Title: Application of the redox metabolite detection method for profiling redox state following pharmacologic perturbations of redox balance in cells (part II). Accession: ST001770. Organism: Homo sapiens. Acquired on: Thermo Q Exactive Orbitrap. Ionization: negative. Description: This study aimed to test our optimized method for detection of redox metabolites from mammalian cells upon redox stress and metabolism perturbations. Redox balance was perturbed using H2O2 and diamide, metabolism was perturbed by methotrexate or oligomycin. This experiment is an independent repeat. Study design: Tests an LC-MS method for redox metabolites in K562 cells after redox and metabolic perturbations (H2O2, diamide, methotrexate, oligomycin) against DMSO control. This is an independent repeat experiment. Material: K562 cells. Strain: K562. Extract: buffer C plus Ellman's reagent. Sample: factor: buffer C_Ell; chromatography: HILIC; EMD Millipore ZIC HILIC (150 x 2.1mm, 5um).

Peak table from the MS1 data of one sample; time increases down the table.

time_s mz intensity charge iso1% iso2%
128 393.981 3.1e5 1 18 -
128 199.985 2.5e5 - - -
128 514.285 2.3e5 1 39 -
128 135.945 2.2e5 - - -
128 117.929 2.1e5 - - -
128 321.002 1.7e5 - - -
128 852.517 1.7e5 1 65 -
128 185.118 1.6e5 - - -
128 806.559 1.6e5 - - -
128 143.071 1.4e5 - - -
128 225.008 1.3e5 - - -
128 227.022 9.7e4 - - -
128 616.474 9.1e4 1 45 -
128 235.134 8.7e4 - - -
128 845.580 8.2e4 - - -
128 780.544 8.0e4 - - -
128 457.054 7.8e4 - - -
128 92.022 7.7e4 - - -
128 671.468 7.5e4 - - -
128 674.489 7.2e4 - - -
128 254.221 6.7e4 - - -
129 243.974 2.1e5 - - -
130 195.030 8.7e5 - - -
130 81.046 8.0e5 - - -
130 170.028 3.2e5 - - -
130 243.114 3.0e5 1 18 -
130 295.898 2.7e5 - - -
130 155.000 2.2e5 - - -
130 133.945 2.1e5 - - -
130 122.991 2.0e5 - - -
130 159.103 1.9e5 - - -
130 804.504 1.7e5 - - -
130 297.895 1.2e5 - - -
130 269.249 1.1e5 - - -
130 110.991 1.0e5 - - -
130 687.451 9.4e4 - - -
130 228.161 9.4e4 - - -
130 263.628 8.6e4 - - -
130 431.229 7.1e4 - - -
130 292.192 6.2e4 - - -
130 390.171 6.1e4 - - -
131 238.067 1.1e5 - - -
132 237.125 1.1e6 1 14 5
132 171.103 7.9e5 1 10 -
132 197.987 6.7e5 - - -
132 268.065 4.5e5 1 16 -
132 378.242 4.0e5 1 25 -
132 275.964 3.9e5 - - -
132 291.920 3.4e5 - - -
132 203.922 2.7e5 - - -
132 185.987 2.6e5 - - -
132 289.923 2.3e5 - - -
132 175.098 2.2e5 - - -
132 263.150 1.7e5 - - -
132 349.087 1.6e5 - - -
132 231.124 1.5e5 - - -
132 344.036 1.4e5 - - -
132 561.971 1.3e5 - - -
132 239.060 1.3e5 - - -
132 116.960 1.2e5 - - -
132 135.030 1.1e5 - - -
132 426.969 1.1e5 - - -
132 293.918 1.1e5 - - -
132 107.050 1.1e5 - - -
132 375.890 1.0e5 - - -
132 294.179 9.3e4 - - -
132 513.994 8.8e4 - - -
132 247.930 8.6e4 - - -
132 87.009 8.4e4 - - -
132 182.010 8.0e4 - - -
132 261.492 7.6e4 - - -
132 127.077 7.2e4 - - -
132 349.203 6.5e4 - - -
132 281.161 6.2e4 - - -
133 464.302 3.5e5 1 34 -
133 273.171 1.8e5 - - -
133 318.986 1.1e5 - - -
133 241.085 1.0e5 - - -
133 269.140 8.4e4 - - -
133 317.103 7.3e4 - - -
134 350.119 9.6e5 1 21 -
134 245.130 8.1e5 1 14 -
134 207.012 4.9e5 - - -
134 254.698 3.8e5 - - -
134 174.056 3.6e5 - - -
134 372.157 3.4e5 1 16 -
134 203.558 3.0e5 - - -
134 157.087 2.3e5 - - -
134 557.082 2.1e5 - - -
134 429.629 2.0e5 2 48 -
134 499.954 1.9e5 - - -
134 778.566 1.9e5 - - -
134 548.147 1.9e5 1 22 -
134 236.039 1.8e5 - - -
134 183.103 1.7e5 - - -
134 179.035 1.6e5 - - -
134 155.992 1.6e5 - - -
134 224.020 1.3e5 - - -
134 272.140 1.2e5 - - -
134 263.577 1.2e5 - - -
134 408.124 1.2e5 - - -
134 243.124 1.2e5 - - -
134 301.158 1.1e5 - - -
134 700.533 9.6e4 - - -
134 273.125 9.5e4 - - -
134 319.119 9.3e4 - - -
134 574.109 9.2e4 - - -
134 315.182 8.8e4 - - -
134 255.032 8.0e4 - - -
134 225.967 7.9e4 - - -
134 249.150 7.8e4 - - -
134 207.139 7.8e4 - - -
134 253.145 7.5e4 - - -
134 407.131 7.5e4 - - -
134 529.164 7.2e4 - - -
134 237.134 7.2e4 - - -
134 341.197 6.8e4 - - -
134 364.134 6.7e4 - - -
134 509.147 6.2e4 - - -
134 241.108 6.0e4 - - -
135 381.124 1.7e5 1 25 -
135 309.102 1.2e5 - - -
135 260.114 8.3e4 - - -
135 646.988 7.6e4 - - -
135 331.188 6.3e4 - - -
135 241.145 6.1e4 - - -
136 236.093 1.0e6 1 11 -
136 452.096 6.4e5 1 21 -
136 147.020 5.1e5 - - -
136 165.019 4.6e5 - - -
136 239.056 2.6e5 - - -
136 167.048 1.3e5 - - -
136 874.623 1.3e5 - - -
136 240.584 1.0e5 - - -
136 270.044 8.3e4 - - -
136 514.673 8.1e4 2 61 -
136 462.287 7.9e4 - - -
136 220.147 7.9e4 - - -
136 302.991 7.0e4 - - -
138 261.134 6.8e4 - - -
139 236.003 2.1e5 - - -
139 192.013 1.8e5 - - -
139 423.965 1.4e5 - - -
139 96.970 1.4e5 - - -
139 184.098 1.2e5 - - -
139 147.030 1.1e5 - - -
139 156.983 1.1e5 - - -
139 503.982 8.3e4 - - -
139 141.092 7.5e4 - - -
139 152.035 6.7e4 - - -
139 239.968 6.2e4 - - -
139 701.537 6.0e4 - - -
141 141.983 9.1e5 1 6 36
141 197.012 3.4e5 - - -
141 126.996 2.3e5 - - -
141 93.035 1.5e5 - - -
141 138.056 1.4e5 - - -
141 167.058 1.0e5 - - -
141 98.025 8.7e4 - - -
141 445.947 8.1e4 - - -
141 149.061 8.0e4 - - -
141 299.901 7.6e4 - - -
141 185.155 7.6e4 - - -
141 128.993 7.5e4 - - -
141 279.992 6.9e4 - - -
141 426.098 6.7e4 - - -
143 152.989 8.6e5 - - -
143 834.590 8.2e4 - - -
143 146.025 6.8e4 - - -
143 86.000 6.4e4 - - -
145 213.964 1.8e5 - - -
145 203.002 1.8e5 - - -
145 138.015 1.6e5 - - -
145 209.990 1.1e5 - - -
145 128.072 1.0e5 - - -
145 297.244 8.3e4 - - -
145 78.011 7.6e4 - - -
147 233.155 2.0e5 1 21 -
147 112.986 8.6e4 - - -
147 95.014 7.1e4 - - -
147 182.010 6.6e4 - - -
149 172.992 7.5e5 - - -
149 149.000 1.9e5 - - -
149 125.025 1.1e5 - - -
149 94.993 9.0e4 - - -
149 103.999 7.5e4 - - -
149 96.977 6.9e4 - - -
152 151.040 7.0e5 - - -
152 121.030 6.5e5 - - -
152 195.066 4.2e5 1 14 -
152 178.984 2.4e5 - - -
152 136.017 1.6e5 - - -
152 248.973 9.9e4 - - -
152 185.082 8.9e4 - - -
152 102.056 7.0e4 - - -
152 107.942 6.8e4 - - -
152 516.181 6.5e4 - - -
152 180.999 6.4e4 - - -
152 164.036 6.3e4 - - -
152 118.041 6.2e4 - - -
